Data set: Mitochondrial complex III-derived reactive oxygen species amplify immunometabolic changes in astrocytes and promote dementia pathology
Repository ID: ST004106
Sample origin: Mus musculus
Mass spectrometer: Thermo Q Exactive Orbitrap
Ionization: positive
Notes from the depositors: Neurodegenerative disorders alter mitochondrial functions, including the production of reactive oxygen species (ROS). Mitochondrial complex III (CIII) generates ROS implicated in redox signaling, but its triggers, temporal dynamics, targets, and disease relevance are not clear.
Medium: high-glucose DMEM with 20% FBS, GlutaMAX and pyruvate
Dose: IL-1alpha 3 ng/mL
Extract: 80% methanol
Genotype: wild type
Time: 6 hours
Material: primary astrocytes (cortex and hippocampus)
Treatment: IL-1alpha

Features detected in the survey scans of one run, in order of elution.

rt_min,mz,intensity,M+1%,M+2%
16.63,262.906,1.3e5,-,-
16.63,379.915,9.3e4,-,-
16.63,322.965,8.9e4,-,-
16.63,240.924,8.0e4,-,-
16.65,265.025,4.2e4,-,-
16.65,264.028,3.9e4,-,-
16.65,436.866,3.8e4,-,-
16.65,126.091,3.3e4,-,-
16.68,357.933,1.1e5,15,-
16.68,458.847,5.7e4,-,-
16.68,380.857,3.8e4,-,-
16.70,118.082,5.8e4,-,-
16.70,116.107,3.2e4,-,-
16.85,464.017,6.3e4,-,-
16.85,561.981,4.2e4,-,-
16.87,366.040,9.3e4,-,-
16.87,407.054,3.7e4,-,-
16.87,367.134,3.0e4,-,-
16.87,665.128,3.0e4,-,-
16.89,304.066,1.3e5,-,-
16.89,360.032,8.9e4,-,-
16.89,385.072,6.4e4,28,-
16.89,464.004,5.7e4,-,-
16.89,286.055,3.2e4,-,-
16.91,442.022,6.2e4,-,-
16.91,276.071,3.8e4,-,-
16.91,539.999,2.9e4,-,-
16.96,118.082,5.7e4,-,-
17.00,264.011,4.3e4,-,-
17.07,281.938,4.8e4,-,-
17.11,120.090,3.7e4,-,-
17.13,102.128,1.9e5,9,-
17.13,240.011,8.6e4,-,-
17.15,228.064,3.9e4,-,-
17.15,259.956,3.5e4,-,-
17.18,223.041,3.8e4,-,-
17.20,337.933,3.7e4,-,-
17.24,432.887,4.1e4,-,-
17.24,359.915,3.7e4,-,-
17.26,298.944,6.8e4,-,-
